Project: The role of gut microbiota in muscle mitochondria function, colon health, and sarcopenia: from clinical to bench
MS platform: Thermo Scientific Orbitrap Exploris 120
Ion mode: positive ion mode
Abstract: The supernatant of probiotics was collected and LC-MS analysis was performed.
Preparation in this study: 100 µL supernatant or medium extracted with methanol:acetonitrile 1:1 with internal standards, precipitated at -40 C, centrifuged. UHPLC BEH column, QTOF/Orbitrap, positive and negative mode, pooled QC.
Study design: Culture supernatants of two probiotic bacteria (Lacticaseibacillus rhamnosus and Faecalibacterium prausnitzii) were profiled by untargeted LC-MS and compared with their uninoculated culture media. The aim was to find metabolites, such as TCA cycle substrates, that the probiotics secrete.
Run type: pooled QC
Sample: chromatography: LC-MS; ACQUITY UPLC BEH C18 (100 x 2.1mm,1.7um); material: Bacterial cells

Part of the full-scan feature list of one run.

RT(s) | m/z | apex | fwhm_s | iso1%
187 | 975.8 | 1.2e6 | 3 | -
187 | 70.1 | 1.2e6 | 6 | -
187 | 738.9 | 1.2e6 | 3 | -
187 | 1018.7 | 1.1e6 | 3 | 47
187 | 977.8 | 1.1e6 | 3 | 26
187 | 721.8 | 1.1e6 | 3 | 29
187 | 819.8 | 1.1e6 | 3 | -
187 | 472.8 | 9.2e5 | 4 | -
187 | 821.8 | 8.7e5 | 3 | -
187 | 864.7 | 8.5e5 | 4 | 30
187 | 924.8 | 7.9e5 | 3 | -
187 | 723.8 | 6.8e5 | 3 | -
187 | 962.7 | 6.5e5 | 3 | -
187 | 345.9 | 6.4e5 | 3 | -
187 | 427.9 | 5.9e5 | 3 | -
187 | 724.3 | 5.2e5 | 3 | -
187 | 919.8 | 5.1e5 | 3 | -
187 | 881.8 | 5.1e5 | 3 | -
187 | 768.7 | 4.8e5 | 3 | -
187 | 574.6 | 4.6e5 | 3 | -
187 | 1116.7 | 4.6e5 | 3 | 55
188 | 493.2 | 1.0e6 | 5 | -
188 | 292.9 | 6.9e5 | 5 | -
188 | 1012.3 | 6.2e5 | 4 | 54
188 | 213.0 | 6.0e5 | 4 | -
188 | 178.9 | 2.5e6 | 5 | -
188 | 455.2 | 1.3e6 | 6 | -
189 | 94.9 | 3.5e6 | 7 | -
189 | 234.0 | 3.2e6 | 3 | -
189 | 308.0 | 8.1e5 | 3 | -
189 | 277.0 | 6.5e5 | 4 | -
189 | 96.9 | 5.0e5 | 7 | -
190 | 228.2 | 2.8e6 | 3 | -
190 | 232.1 | 1.4e6 | 5 | -
190 | 276.1 | 8.5e5 | 3 | -
190 | 270.1 | 8.0e5 | 4 | -
190 | 191.1 | 1.5e6 | 3 | -
190 | 293.1 | 1.1e6 | 3 | -
190 | 322.2 | 9.4e5 | 3 | 13
190 | 504.2 | 9.2e5 | 3 | -
